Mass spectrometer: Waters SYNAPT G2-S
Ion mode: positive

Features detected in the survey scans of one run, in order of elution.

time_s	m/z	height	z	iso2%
1112	116.021	3.2e2	-	-
1113	1107.809	4.6e2	-	-
1113	840.252	3.7e2	-	-
1113	213.072	5.0e2	-	-
1113	974.772	3.6e2	2	-
1113	981.288	3.4e2	-	-
1116	170.973	6.6e2	-	-
1116	1080.307	4.7e2	-	-
1116	142.035	4.1e2	-	-
1116	264.098	4.1e2	-	-
1116	974.787	3.5e2	-	-
1118	193.065	3.6e2	-	-
1120	973.280	5.7e2	-	-
1120	192.068	4.5e2	-	-
1120	953.783	3.8e2	-	-
1121	841.754	4.2e2	-	-
1121	117.999	5.3e2	-	-
1121	794.683	4.6e2	-	-
1121	133.010	4.1e2	-	-
1122	814.747	6.3e2	-	-
1122	305.076	4.0e2	-	-
1122	106.978	3.5e2	-	-
1122	839.748	5.0e2	-	-
1122	1133.808	3.4e2	-	-
1123	340.176	6.4e2	-	-
1123	348.182	5.7e2	-	-
1123	298.137	4.4e2	-	-
1123	796.701	4.1e2	-	-
1123	285.327	4.1e2	-	-
1123	148.040	3.6e2	-	-
1123	214.197	3.3e2	-	-
1123	280.130	6.1e2	-	-
1123	250.071	4.0e2	-	-
1123	74.060	3.5e2	-	-
1125	1106.311	4.8e2	2	-
1125	212.180	4.4e2	-	-
1125	840.746	6.3e2	-	-
1125	813.747	5.9e2	-	-
1125	407.124	4.1e2	-	-
1125	786.748	3.5e2	2	-
1125	1185.335	3.3e2	-	-
1125	973.268	3.3e2	-	-
1125	158.093	3.2e2	-	-
1125	1106.804	6.0e2	2	-
1125	213.073	5.6e2	-	-
1125	973.787	5.0e2	2	-
1125	948.278	5.0e2	-	-
1125	354.097	4.2e2	-	-
1125	822.715	4.1e2	1	-
1125	868.287	3.7e2	-	-
1125	205.083	3.7e2	-	-
1125	980.286	3.6e2	-	-
1125	669.232	3.3e2	-	-
1125	152.115	3.3e2	-	-
1126	257.124	4.3e2	-	-
1126	179.051	4.2e2	-	-
1126	282.141	3.5e2	-	-
1126	1079.332	3.2e2	-	-
1126	251.031	4.2e2	-	-
1126	840.249	3.7e2	-	-
1126	232.096	3.4e2	-	-
1128	214.085	7.0e2	-	-
1128	867.265	6.4e2	-	-
1128	259.102	5.9e2	-	-
1128	308.154	4.7e2	-	-
1128	351.104	4.7e2	-	-
1128	275.040	3.4e2	-	-
1129	920.787	4.3e2	-	-
1129	264.102	3.4e2	-	-
1132	142.035	5.1e2	-	-
1132	177.071	4.1e2	-	-
1133	974.780	4.6e2	1	-
1135	945.775	5.4e2	-	-
1135	213.093	5.2e2	-	-
1135	367.223	3.8e2	-	-
1136	348.163	7.2e2	-	-
1136	920.267	6.0e2	-	-
1136	1079.312	5.6e2	-	-
1136	338.082	3.8e2	-	-
1136	87.026	3.2e2	-	-
1136	1133.310	5.6e2	1	46
1136	841.249	5.2e2	1	-
1136	473.379	5.0e2	-	-
1136	948.272	4.6e2	2	-
1136	298.142	4.0e2	-	-
1136	361.354	3.6e2	-	-
1136	954.779	3.3e2	-	-
1136	1001.279	3.2e2	-	-
1136	246.110	3.2e2	-	-
1136	281.125	5.1e2	-	-
1136	457.177	4.1e2	-	-
1136	158.091	3.7e2	-	-
1138	947.790	4.7e2	-	-
1138	657.219	4.0e2	-	-
1138	257.125	4.0e2	-	-
1138	813.246	6.8e2	2	-
1138	277.111	4.5e2	-	-
1138	1106.315	4.3e2	-	-
1138	919.786	3.9e2	-	-
1138	841.736	3.7e2	2	-
1138	348.179	3.6e2	-	-
1139	150.026	5.6e2	-	-
1141	815.248	5.9e2	-	-
1141	974.779	3.6e2	-	-
1141	973.279	7.1e2	-	-
1141	1080.810	4.6e2	-	-
1141	919.774	4.0e2	-	-
1141	120.010	3.6e2	-	-
1141	351.094	3.3e2	-	-
1141	161.048	5.6e2	-	-
1141	321.152	4.4e2	-	-
1141	348.172	4.3e2	-	-
1141	118.001	4.1e2	-	-
1141	168.994	3.8e2	-	-
1141	263.058	6.5e2	-	-
1141	293.040	6.5e2	-	-
1141	974.264	6.3e2	-	-
1141	867.270	5.9e2	-	-
1141	220.009	5.6e2	-	-
1141	824.727	5.4e2	-	-
1141	839.738	4.7e2	-	-
1141	108.994	4.6e2	-	-
1141	365.180	4.1e2	-	-
1141	86.060	3.7e2	-	-
1141	922.278	3.5e2	-	-
1142	132.099	7.1e2	-	-
1142	156.958	7.0e2	-	-
1142	251.029	5.6e2	-	-
1142	338.088	4.6e2	-	-
1142	511.126	3.7e2	-	-
1142	382.126	3.7e2	-	-
1142	787.747	3.5e2	-	-
1142	815.238	5.5e2	-	-
1142	239.015	3.8e2	-	-
1145	1053.808	4.3e2	-	-
1147	973.776	6.5e2	-	-
1147	444.165	5.8e2	-	-
1147	1080.301	4.9e2	-	-
1147	786.747	4.0e2	-	-
1147	192.067	3.8e2	-	-
1149	948.770	5.0e2	-	-
1149	126.100	3.9e2	-	-
1149	368.170	3.2e2	-	-
1151	280.131	4.5e2	-	-
1151	815.749	3.6e2	-	-
1151	868.287	3.3e2	-	-
1151	657.213	3.3e2	-	-
1151	323.167	3.2e2	-	-
1151	106.978	3.2e2	-	-
1151	268.255	6.2e2	-	-
1151	214.085	5.1e2	-	-
1151	1133.803	3.4e2	-	-
1151	707.218	3.4e2	-	-
1152	814.741	3.5e2	-	-
1152	1052.810	4.7e2	-	-
1152	841.746	4.5e2	-	-
1152	1078.311	3.5e2	-	-
1152	1107.306	4.9e2	2	-
1152	354.098	4.8e2	-	-
1152	251.027	4.8e2	-	-
1154	1105.817	5.6e2	-	-
1154	1079.818	3.7e2	-	-
1154	238.016	5.6e2	-	-
1154	411.093	5.2e2	-	-
1154	178.058	5.1e2	-	-
1154	150.023	4.8e2	-	-
1154	431.171	3.3e2	-	-
1154	117.999	5.2e2	-	-
1154	275.038	4.4e2	-	-
1154	251.033	4.0e2	-	-
1154	1108.304	3.6e2	-	-
1154	281.125	3.5e2	-	-
1154	120.010	3.3e2	-	-
1154	351.096	3.2e2	-	-
1154	161.049	6.5e2	-	-
1154	338.083	5.1e2	-	-
1154	1000.773	4.4e2	-	-
1154	972.780	3.6e2	2	-
1154	140.964	3.5e2	-	-
1154	796.692	3.4e2	-	-
1154	171.146	3.4e2	-	-
1154	329.304	3.3e2	-	-
1155	195.156	4.3e2	-	-
1155	169.141	4.3e2	-	-
1155	551.607	5.1e2	-	-
1155	840.247	5.1e2	2	-
1155	179.050	3.2e2	-	-
1158	850.737	3.7e2	-	-
1158	1080.318	3.4e2	-	-
1160	1187.328	5.1e2	-	-
1160	974.284	4.2e2	-	-
1160	920.264	3.6e2	-	-
1160	280.129	3.3e2	-	-
1162	999.781	3.9e2	1	-
1162	874.747	3.3e2	-	-
1162	1105.806	4.9e2	-	-
1162	975.272	4.2e2	-	-
1162	251.029	7.0e2	-	-
1162	973.779	6.5e2	-	-
1162	192.070	6.0e2	-	-
